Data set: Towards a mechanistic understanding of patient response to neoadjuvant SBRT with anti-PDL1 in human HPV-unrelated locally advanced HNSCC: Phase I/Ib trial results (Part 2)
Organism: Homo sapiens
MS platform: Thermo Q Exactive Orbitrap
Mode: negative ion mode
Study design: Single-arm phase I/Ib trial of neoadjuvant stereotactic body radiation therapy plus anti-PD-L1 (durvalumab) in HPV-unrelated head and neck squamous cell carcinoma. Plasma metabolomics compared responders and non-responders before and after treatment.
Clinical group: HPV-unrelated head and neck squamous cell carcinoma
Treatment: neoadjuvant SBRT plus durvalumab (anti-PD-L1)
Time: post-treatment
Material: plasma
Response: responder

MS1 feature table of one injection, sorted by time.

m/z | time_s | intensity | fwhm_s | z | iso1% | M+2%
201.077 | 2 | 4.5e3 | 16 | - | - | -
138.909 | 3 | 5.1e3 | 9 | - | - | -
144.065 | 3 | 4.3e3 | 3 | - | - | -
143.035 | 5 | 5.4e3 | 7 | - | - | -
136.897 | 5 | 5.0e3 | 3 | - | - | -
161.937 | 5 | 4.6e3 | 5 | - | - | -
172.061 | 5 | 4.1e3 | 6 | - | - | -
183.066 | 6 | 3.4e3 | 4 | - | - | -
150.055 | 7 | 3.5e3 | 3 | - | - | -
141.019 | 7 | 4.6e3 | 4 | - | - | -
190.975 | 8 | 6.3e3 | 8 | - | - | -
149.054 | 8 | 4.6e3 | 5 | - | - | -
148.039 | 8 | 4.5e3 | 5 | - | - | -
256.959 | 8 | 1.4e4 | 8 | - | - | -
178.948 | 8 | 1.3e4 | 26 | - | - | -
131.045 | 8 | 8.0e3 | 4 | - | - | -
162.055 | 8 | 4.0e3 | 4 | - | - | -
136.931 | 9 | 2.4e4 | 7 | - | - | -
175.958 | 9 | 2.1e4 | 19 | - | - | -
178.942 | 9 | 2.0e4 | 26 | - | - | -
131.035 | 9 | 1.2e4 | 8 | - | - | -
270.975 | 9 | 7.2e3 | 9 | - | - | -
155.960 | 9 | 6.6e3 | 13 | - | - | -
123.007 | 9 | 6.1e3 | 7 | - | - | -
276.919 | 9 | 6.0e3 | 3 | - | - | -
200.880 | 9 | 5.9e3 | 4 | - | - | -
138.055 | 9 | 5.8e3 | 14 | - | - | -
348.998 | 9 | 5.6e3 | 7 | - | - | -
134.046 | 9 | 5.5e3 | 7 | - | - | -
206.980 | 9 | 5.1e3 | 7 | - | - | -
146.996 | 9 | 4.8e3 | 8 | - | - | -
154.086 | 9 | 4.6e3 | 5 | - | - | -
129.988 | 9 | 4.5e3 | 9 | - | - | -
191.946 | 9 | 4.5e3 | 9 | - | - | -
164.082 | 9 | 3.9e3 | 4 | - | - | -
164.926 | 9 | 4.3e4 | 27 | - | - | -
242.943 | 9 | 1.7e4 | 26 | - | - | -
204.966 | 9 | 5.9e3 | 5 | - | - | -
147.963 | 9 | 5.7e3 | 6 | - | - | -
246.886 | 9 | 5.7e3 | 17 | - | - | -
150.953 | 9 | 5.3e3 | 24 | - | - | -
304.914 | 9 | 5.2e3 | 2 | - | - | -
146.938 | 10 | 1.4e4 | 24 | - | - | -
180.939 | 10 | 5.5e3 | 8 | - | - | -
189.966 | 10 | 5.2e3 | 4 | - | - | -
193.951 | 10 | 5.1e3 | 12 | - | - | -
154.013 | 10 | 4.5e3 | 5 | - | - | -
137.071 | 10 | 4.5e3 | 6 | - | - | -
180.972 | 10 | 4.3e3 | 6 | - | - | -
199.804 | 11 | 1.5e4 | 5 | - | - | -
190.928 | 11 | 1.4e4 | 24 | - | - | -
218.959 | 11 | 1.2e4 | 6 | - | - | -
255.822 | 11 | 7.9e3 | 22 | - | - | -
203.056 | 11 | 3.6e3 | 4 | - | - | -
197.807 | 12 | 3.4e4 | 6 | - | - | -
195.810 | 12 | 2.4e4 | 11 | - | - | -
232.975 | 12 | 1.1e4 | 9 | - | - | -
207.967 | 12 | 6.1e3 | 22 | - | - | -
152.034 | 12 | 5.1e3 | 9 | - | - | -
174.969 | 13 | 8.4e3 | 12 | - | - | -
166.025 | 13 | 4.3e3 | 5 | - | - | -
118.925 | 13 | 1.9e4 | 5 | - | - | -
126.038 | 13 | 5.0e3 | 3 | - | - | -
158.046 | 13 | 4.7e3 | 6 | - | - | -
146.071 | 14 | 5.7e3 | 23 | - | - | -
130.086 | 14 | 4.7e3 | 5 | - | - | -
145.061 | 14 | 4.4e3 | 7 | - | - | -
168.077 | 14 | 3.9e3 | 5 | - | - | -
142.061 | 14 | 3.7e3 | 6 | - | - | -
116.971 | 14 | 3.6e3 | 6 | - | - | -
146.965 | 14 | 5.9e3 | 9 | - | - | -
232.921 | 14 | 4.6e3 | 3 | - | - | -
131.035 | 15 | 1.3e4 | 4 | - | - | -
261.942 | 15 | 4.8e3 | 3 | - | - | -
142.019 | 15 | 4.5e3 | 6 | - | - | -
143.035 | 15 | 4.2e3 | 7 | - | - | -
222.976 | 16 | 6.1e3 | 19 | - | - | -
157.024 | 16 | 4.2e3 | 6 | - | - | -
144.998 | 17 | 2.4e4 | 20 | - | - | -
208.960 | 17 | 1.5e4 | 20 | - | - | -
115.001 | 17 | 6.3e3 | 11 | - | - | -
153.867 | 17 | 5.8e3 | 11 | - | - | -
123.008 | 17 | 5.3e3 | 12 | - | - | -
151.951 | 17 | 5.3e3 | 4 | - | - | -
120.953 | 17 | 4.9e3 | 6 | - | - | -
226.965 | 18 | 7.7e3 | 12 | - | - | -
130.094 | 18 | 5.2e3 | 20 | - | - | -
147.019 | 18 | 4.8e3 | 10 | - | - | -
138.889 | 18 | 4.6e3 | 9 | - | - | -
135.038 | 18 | 4.6e3 | 8 | - | - | -
116.042 | 19 | 5.0e3 | 8 | - | - | -
143.035 | 19 | 3.5e3 | 2 | - | - | -
188.010 | 19 | 8.8e3 | 19 | - | - | -
180.972 | 19 | 6.1e3 | 4 | - | - | -
206.980 | 19 | 5.6e3 | 17 | - | - | -
144.065 | 19 | 5.3e3 | 7 | - | - | -
131.983 | 19 | 4.7e3 | 6 | - | - | -
166.025 | 19 | 4.3e3 | 4 | - | - | -
131.035 | 20 | 1.4e4 | 3 | - | - | -
201.025 | 21 | 3.7e4 | 20 | 1 | 12 | 15
189.006 | 21 | 1.0e4 | 20 | - | - | -
180.939 | 21 | 5.3e3 | 17 | - | - | -
129.018 | 21 | 5.1e3 | 11 | - | - | -
158.035 | 21 | 4.3e3 | 5 | - | - | -
158.977 | 21 | 1.1e5 | 20 | 1 | 12 | -
172.993 | 21 | 1.0e5 | 19 | - | - | -
130.982 | 21 | 3.6e4 | 18 | - | - | -
207.941 | 21 | 3.0e4 | 17 | - | - | -
192.928 | 21 | 2.4e4 | 15 | - | - | -
162.967 | 21 | 1.5e4 | 2 | - | - | -
131.035 | 21 | 1.2e4 | 3 | - | - | -
131.045 | 21 | 1.1e4 | 21 | - | - | -
102.987 | 21 | 9.6e3 | 14 | - | - | -
257.925 | 21 | 6.6e3 | 18 | - | - | -
197.903 | 21 | 5.9e3 | 10 | - | - | -
190.975 | 21 | 5.5e3 | 14 | - | - | -
76.011 | 21 | 5.5e3 | 11 | - | - | -
275.930 | 21 | 5.2e3 | 10 | - | - | -
83.012 | 21 | 5.2e3 | 14 | - | - | -
196.943 | 21 | 5.0e3 | 11 | - | - | -
239.077 | 21 | 4.9e3 | 9 | - | - | -
318.929 | 21 | 4.8e3 | 5 | - | - | -
110.071 | 21 | 4.8e3 | 5 | - | - | -
128.003 | 21 | 4.6e3 | 12 | - | - | -
68.994 | 21 | 4.1e3 | 4 | - | - | -
187.009 | 22 | 6.3e4 | 21 | - | - | -
105.959 | 22 | 5.8e3 | 17 | - | - | -
270.975 | 22 | 4.6e3 | 12 | - | - | -
111.038 | 22 | 4.5e3 | 6 | - | - | -
96.031 | 22 | 4.0e3 | 8 | - | - | -
118.028 | 22 | 4.1e3 | 4 | - | - | -
119.961 | 23 | 5.5e3 | 15 | - | - | -
153.923 | 23 | 4.7e3 | 12 | - | - | -
117.044 | 23 | 4.6e3 | 9 | - | - | -
121.941 | 24 | 8.9e3 | 21 | - | - | -
143.035 | 24 | 4.4e3 | 4 | - | - | -
391.021 | 24 | 4.1e3 | 5 | - | - | -
151.014 | 25 | 5.7e3 | 13 | - | - | -
133.998 | 25 | 5.4e3 | 4 | - | - | -
145.061 | 25 | 3.9e3 | 4 | - | - | -
119.033 | 26 | 6.5e3 | 20 | - | - | -
240.910 | 26 | 5.6e3 | 4 | - | - | -
145.024 | 26 | 5.1e3 | 6 | - | - | -
106.003 | 26 | 4.4e3 | 5 | - | - | -
133.014 | 26 | 3.8e3 | 4 | - | - | -
130.058 | 27 | 5.8e3 | 14 | - | - | -
147.963 | 27 | 5.0e3 | 11 | - | - | -
126.934 | 27 | 4.7e3 | 7 | - | - | -
189.966 | 27 | 4.1e3 | 5 | - | - | -
91.029 | 27 | 2.0e5 | 8 | - | - | -
149.936 | 27 | 5.3e4 | 17 | - | - | -
243.909 | 27 | 1.5e4 | 18 | - | - | -
208.939 | 27 | 1.1e4 | 15 | - | - | -
148.948 | 27 | 8.7e3 | 19 | - | - | -
183.102 | 27 | 7.4e3 | 9 | - | - | -
165.931 | 27 | 6.7e3 | 19 | - | - | -
86.006 | 27 | 5.7e3 | 18 | - | - | -
136.893 | 27 | 5.5e3 | 5 | - | - | -
116.070 | 27 | 5.3e3 | 3 | - | - | -
116.042 | 27 | 5.2e3 | 9 | - | - | -
196.905 | 27 | 5.1e3 | 10 | - | - | -
129.988 | 27 | 5.0e3 | 9 | - | - | -
167.056 | 27 | 4.9e3 | 6 | - | - | -
192.077 | 27 | 4.5e3 | 3 | - | - | -
118.028 | 27 | 4.3e3 | 5 | - | - | -
148.039 | 27 | 4.3e3 | 8 | - | - | -
240.981 | 27 | 4.0e3 | 4 | - | - | -
154.013 | 27 | 4.0e3 | 8 | - | - | -
163.951 | 28 | 3.7e4 | 19 | - | - | -
236.971 | 28 | 2.1e4 | 17 | - | - | -
163.839 | 28 | 1.7e4 | 17 | - | - | -
165.836 | 28 | 1.3e4 | 18 | - | - | -
197.903 | 28 | 6.2e3 | 5 | - | - | -
213.149 | 28 | 5.5e3 | 8 | - | - | -
142.995 | 28 | 5.5e3 | 27 | - | - | -
171.076 | 28 | 5.3e3 | 3 | - | - | -
134.046 | 28 | 5.2e3 | 6 | - | - | -
154.050 | 28 | 5.2e3 | 7 | - | - | -
167.833 | 28 | 5.2e3 | 4 | - | - | -
205.072 | 28 | 4.8e3 | 7 | - | - | -
128.003 | 28 | 4.8e3 | 5 | - | - | -
318.929 | 28 | 4.5e3 | 5 | - | - | -
177.967 | 28 | 4.8e4 | 21 | - | - | -
131.035 | 28 | 1.1e4 | 6 | - | - | -
176.949 | 28 | 1.0e4 | 17 | - | - | -
200.880 | 28 | 5.1e3 | 13 | - | - | -
108.936 | 28 | 4.1e3 | 5 | - | - | -
158.046 | 28 | 4.1e3 | 4 | - | - | -
193.926 | 29 | 3.3e4 | 16 | - | - | -
148.918 | 29 | 1.5e4 | 14 | - | - | -
120.923 | 29 | 5.3e3 | 12 | - | - | -
180.972 | 29 | 4.3e3 | 4 | - | - | -
146.922 | 30 | 3.1e4 | 15 | - | - | -
220.960 | 30 | 2.5e4 | 19 | - | - | -
194.923 | 30 | 9.6e3 | 14 | - | - | -
257.819 | 30 | 7.3e3 | 23 | - | - | -
115.002 | 30 | 7.3e3 | 12 | - | - | -
174.969 | 30 | 6.7e3 | 8 | - | - | -
304.914 | 30 | 4.3e3 | 6 | - | - | -
162.967 | 30 | 1.6e4 | 10 | - | - | -
90.922 | 30 | 6.1e3 | 16 | - | - | -
151.039 | 30 | 5.8e3 | 7 | - | - | -
232.921 | 30 | 5.1e3 | 3 | - | - | -
261.914 | 30 | 4.9e3 | 10 | - | - | -
162.954 | 30 | 4.6e3 | 8 | - | - | -
234.975 | 31 | 5.9e4 | 19 | - | - | -
235.973 | 31 | 5.3e4 | 19 | - | - | -
118.925 | 31 | 2.1e4 | 17 | - | - | -
222.955 | 31 | 1.2e4 | 14 | - | - | -
147.920 | 31 | 1.2e4 | 15 | - | - | -
108.923 | 31 | 6.2e3 | 15 | - | - | -
151.951 | 31 | 6.2e3 | 9 | - | - | -
191.946 | 31 | 6.0e3 | 13 | - | - | -
204.966 | 31 | 5.5e3 | 11 | - | - | -
148.938 | 31 | 4.5e3 | 4 | - | - | -
463.922 | 32 | 5.7e4 | 3 | - | - | -
106.927 | 33 | 2.2e4 | 16 | - | - | -
131.035 | 33 | 9.4e3 | 3 | - | - | -
259.007 | 33 | 6.0e4 | 1 | - | - | -
653.973 | 34 | 1.2e5 | 2 | 1 | 49 | -
218.015 | 34 | 1.1e5 | 1 | - | - | -
145.941 | 34 | 8.2e4 | 2 | - | - | -
168.998 | 34 | 7.4e4 | 2 | - | - | -
132.943 | 34 | 4.8e4 | 2 | - | - | -
132.959 | 34 | 4.1e4 | 2 | - | - | -
879.937 | 34 | 2.0e5 | 3 | 1 | 80 | 66
116.948 | 34 | 2.0e5 | 5 | - | - | -
161.935 | 34 | 1.5e5 | 3 | - | - | -
229.453 | 34 | 1.5e5 | 2 | - | - | -
76.986 | 34 | 1.4e5 | 2 | - | - | -
131.961 | 34 | 1.2e5 | 3 | - | - | -
217.016 | 34 | 1.1e5 | 2 | - | - | -
221.957 | 34 | 1.0e5 | 2 | - | - | -
160.954 | 34 | 6.1e4 | 2 | - | - | -
118.943 | 34 | 5.8e4 | 2 | - | - | -
334.956 | 34 | 5.7e4 | 2 | - | - | -
91.930 | 34 | 3.7e4 | 2 | - | - | -
90.948 | 34 | 3.6e4 | 2 | - | - | -
158.938 | 34 | 3.2e4 | 2 | - | - | -
447.958 | 34 | 1.8e5 | 4 | - | - | -
303.952 | 34 | 1.8e5 | 3 | - | - | -
158.959 | 34 | 1.8e5 | 3 | - | - | -
408.008 | 34 | 1.4e5 | 3 | - | - | -
304.960 | 34 | 1.4e5 | 2 | - | - | -
250.932 | 34 | 1.0e5 | 2 | - | - | -
680.895 | 34 | 1.0e5 | 1 | - | - | -
426.962 | 34 | 9.9e4 | 2 | - | - | -
348.001 | 34 | 9.9e4 | 2 | - | - | -
878.935 | 34 | 8.1e4 | 2 | - | - | -
102.932 | 34 | 5.4e4 | 2 | - | - | -
860.967 | 34 | 5.2e4 | 2 | - | - | -
86.937 | 34 | 5.0e4 | 2 | - | - | -
335.953 | 35 | 7.3e4 | 2 | - | - | -
99.007 | 35 | 6.7e4 | 1 | - | - | -
90.932 | 35 | 4.9e4 | 9 | - | - | -
117.018 | 35 | 4.8e4 | 2 | - | - | -
104.024 | 35 | 4.3e4 | 2 | - | - | -
104.927 | 35 | 8.6e4 | 2 | - | - | -
160.938 | 35 | 1.7e5 | 3 | - | - | -
101.059 | 35 | 1.3e5 | 2 | - | - | -
88.953 | 35 | 1.3e5 | 4 | - | - | -
145.966 | 35 | 1.0e5 | 2 | - | - | -
71.012 | 35 | 1.0e5 | 3 | - | - | -
533.925 | 36 | 1.9e5 | 2 | - | - | -
130.964 | 36 | 1.7e5 | 4 | - | - | -
341.899 | 36 | 1.4e5 | 2 | - | - | -
352.997 | 36 | 2.0e5 | 3 | - | - | -
114.932 | 37 | 1.5e5 | 2 | - | - | -
88.986 | 37 | 1.5e5 | 2 | - | - | -
125.034 | 37 | 1.3e5 | 7 | - | - | -
145.013 | 37 | 1.7e5 | 4 | - | - | -
652.975 | 37 | 1.7e5 | 3 | - | - | -
132.029 | 38 | 1.6e5 | 1 | - | - | -
187.876 | 39 | 1.8e5 | 2 | - | - | -
84.008 | 39 | 1.5e5 | 3 | - | - | -
96.008 | 39 | 8.7e4 | 2 | - | - | -
502.792 | 39 | 1.5e5 | 1 | - | - | -
244.897 | 39 | 1.1e5 | 2 | - | - | -
282.958 | 39 | 1.6e5 | 2 | - | - | -
254.944 | 39 | 1.5e5 | 1 | - | - | -
111.019 | 39 | 1.2e5 | 3 | - | - | -
134.035 | 39 | 8.1e4 | 3 | - | - | -
152.045 | 39 | 5.6e4 | 2 | - | - | -
176.009 | 40 | 2.1e5 | 1 | - | - | -
131.045 | 40 | 1.8e5 | 2 | - | - | -
164.956 | 40 | 1.8e5 | 3 | - | - | -
174.087 | 40 | 1.7e5 | 1 | - | - | -
484.940 | 40 | 1.6e5 | 1 | - | - | -
528.984 | 40 | 1.4e5 | 1 | - | - | -
514.969 | 40 | 1.4e5 | 1 | - | - | -
364.961 | 40 | 8.8e4 | 1 | - | - | -
384.974 | 40 | 2.1e5 | 2 | - | - | -
131.081 | 40 | 2.0e5 | 2 | - | - | -
316.987 | 40 | 1.9e5 | 3 | - | - | -
235.008 | 40 | 1.9e5 | 1 | - | - | -
580.960 | 40 | 1.8e5 | 1 | - | - | -
309.068 | 40 | 1.8e5 | 1 | - | - | -
608.991 | 40 | 1.7e5 | 1 | - | - | -
480.993 | 40 | 1.6e5 | 1 | - | - | -
181.070 | 40 | 1.6e5 | 2 | - | - | -
295.052 | 40 | 1.5e5 | 1 | - | - | -
676.978 | 40 | 1.5e5 | 1 | - | - | -
99.007 | 40 | 1.5e5 | 3 | - | - | -
662.962 | 40 | 1.4e5 | 1 | - | - | -
183.015 | 40 | 1.3e5 | 1 | - | - | -
377.055 | 40 | 1.3e5 | 1 | - | - | -
206.010 | 40 | 1.1e5 | 1 | - | - | -
370.958 | 40 | 7.9e4 | 2 | - | - | -
148.050 | 40 | 6.9e4 | 1 | - | - | -
180.972 | 40 | 2.0e5 | 1 | - | - | -
330.963 | 40 | 1.8e5 | 1 | - | - | -
412.967 | 40 | 1.4e5 | 1 | - | - | -
466.977 | 40 | 1.1e5 | 1 | - | - | -
298.807 | 41 | 1.2e5 | 4 | - | - | -
100.039 | 41 | 6.5e4 | 3 | - | - | -
159.065 | 41 | 2.1e5 | 1 | - | - | -
296.135 | 41 | 1.9e5 | 1 | - | - | -
814.807 | 41 | 1.7e5 | 1 | - | - | -
163.060 | 41 | 1.7e5 | 1 | - | - | -
267.073 | 41 | 2.2e5 | 2 | - | - | -
636.760 | 41 | 2.0e5 | 2 | - | - | -
528.165 | 41 | 2.0e5 | 2 | - | - | -
178.050 | 41 | 2.0e5 | 1 | - | - | -
253.809 | 41 | 1.9e5 | 3 | - | - | -
219.033 | 41 | 1.7e5 | 2 | - | - | -
263.104 | 41 | 1.5e5 | 1 | - | - | -
173.081 | 41 | 1.4e5 | 2 | - | - | -
353.083 | 41 | 1.3e5 | 2 | - | - | -
696.722 | 41 | 1.3e5 | 1 | - | - | -
215.092 | 41 | 1.3e5 | 1 | - | - | -
594.749 | 41 | 1.2e5 | 1 | - | - | -
848.753 | 41 | 1.1e5 | 2 | - | - | -
199.059 | 41 | 1.1e5 | 1 | - | - | -
255.233 | 41 | 1.1e5 | 3 | - | - | -
362.081 | 41 | 9.9e4 | 2 | - | - | -
294.094 | 41 | 9.0e4 | 2 | - | - | -
306.961 | 41 | 8.9e4 | 9 | - | - | -
266.062 | 41 | 8.3e4 | 2 | - | - | -
246.074 | 42 | 1.8e5 | 2 | - | - | -
435.086 | 42 | 9.7e4 | 2 | - | - | -
512.109 | 42 | 8.5e4 | 1 | - | - | -
171.102 | 42 | 8.0e4 | 3 | - | - | -
948.741 | 42 | 1.9e5 | 3 | - | - | -
100.932 | 42 | 1.7e5 | 2 | - | - | -
934.725 | 42 | 1.2e5 | 3 | - | - | -
962.755 | 42 | 1.2e5 | 3 | - | - | -
280.077 | 42 | 1.1e5 | 2 | - | - | -
852.723 | 42 | 1.8e5 | 3 | - | - | -
130.943 | 42 | 1.3e5 | 4 | - | - | -
187.006 | 42 | 7.3e4 | 4 | - | - | -
198.975 | 42 | 4.7e4 | 4 | - | - | -
282.958 | 42 | 3.2e4 | 4 | - | - | -
259.007 | 43 | 6.5e4 | 4 | - | - | -
204.085 | 43 | 2.6e4 | 2 | - | - | -
389.031 | 43 | 4.3e4 | 3 | - | - | -
866.985 | 43 | 2.2e4 | 2 | - | - | -
769.011 | 44 | 1.9e5 | 3 | 1 | 22 | -
374.969 | 44 | 1.4e5 | 4 | - | - | -
552.991 | 44 | 1.4e5 | 3 | - | - | -
456.972 | 44 | 1.4e5 | 4 | - | - | -
620.978 | 44 | 1.4e5 | 3 | - | - | -
320.997 | 44 | 1.3e5 | 4 | - | - | -
783.026 | 44 | 1.2e5 | 3 | 1 | 24 | -
430.969 | 44 | 1.1e5 | 3 | - | - | -
485.003 | 44 | 1.0e5 | 3 | - | - | -
606.962 | 44 | 1.0e5 | 3 | - | - | -
280.979 | 44 | 9.7e4 | 3 | - | - | -
715.039 | 44 | 9.7e4 | 3 | - | - | -
252.947 | 44 | 8.4e4 | 5 | - | - | -
416.953 | 44 | 8.0e4 | 5 | - | - | -
851.013 | 44 | 8.0e4 | 2 | - | - | -
552.036 | 44 | 7.2e4 | 3 | - | - | -
702.981 | 44 | 7.1e4 | 4 | - | - | -
567.006 | 44 | 6.9e4 | 3 | - | - | -
444.985 | 44 | 6.3e4 | 3 | - | - | -
594.975 | 44 | 6.3e4 | 3 | - | - | -
307.027 | 44 | 5.8e4 | 3 | - | - | -
580.959 | 44 | 5.7e4 | 4 | - | - | -
716.996 | 44 | 5.6e4 | 4 | - | - | -
484.941 | 44 | 5.1e4 | 4 | - | - | -
865.028 | 44 | 4.3e4 | 2 | - | - | -
797.041 | 44 | 4.2e4 | 2 | - | - | -
919.000 | 44 | 4.1e4 | 2 | - | - | -
113.992 | 44 | 3.9e4 | 4 | - | - | -
526.987 | 44 | 3.8e4 | 3 | - | - | -
336.947 | 44 | 3.7e4 | 4 | - | - | -
698.970 | 44 | 3.6e4 | 3 | - | - | -
562.994 | 44 | 3.2e4 | 5 | - | - | -
364.978 | 44 | 3.1e4 | 3 | - | - | -
616.967 | 44 | 3.1e4 | 3 | - | - | -
798.999 | 44 | 2.8e4 | 1 | - | - | -
500.954 | 44 | 2.6e4 | 3 | - | - | -
712.986 | 44 | 2.5e4 | 2 | - | - | -
644.999 | 44 | 2.3e4 | 2 | - | - | -
608.991 | 44 | 1.8e4 | 2 | - | - | -
145.097 | 44 | 2.2e5 | 7 | - | - | -
754.995 | 44 | 1.9e5 | 3 | 1 | 20 | -
388.984 | 44 | 1.9e5 | 4 | 1 | 8 | -
470.987 | 44 | 1.6e5 | 4 | - | - | -
740.979 | 44 | 1.6e5 | 3 | 1 | 19 | -
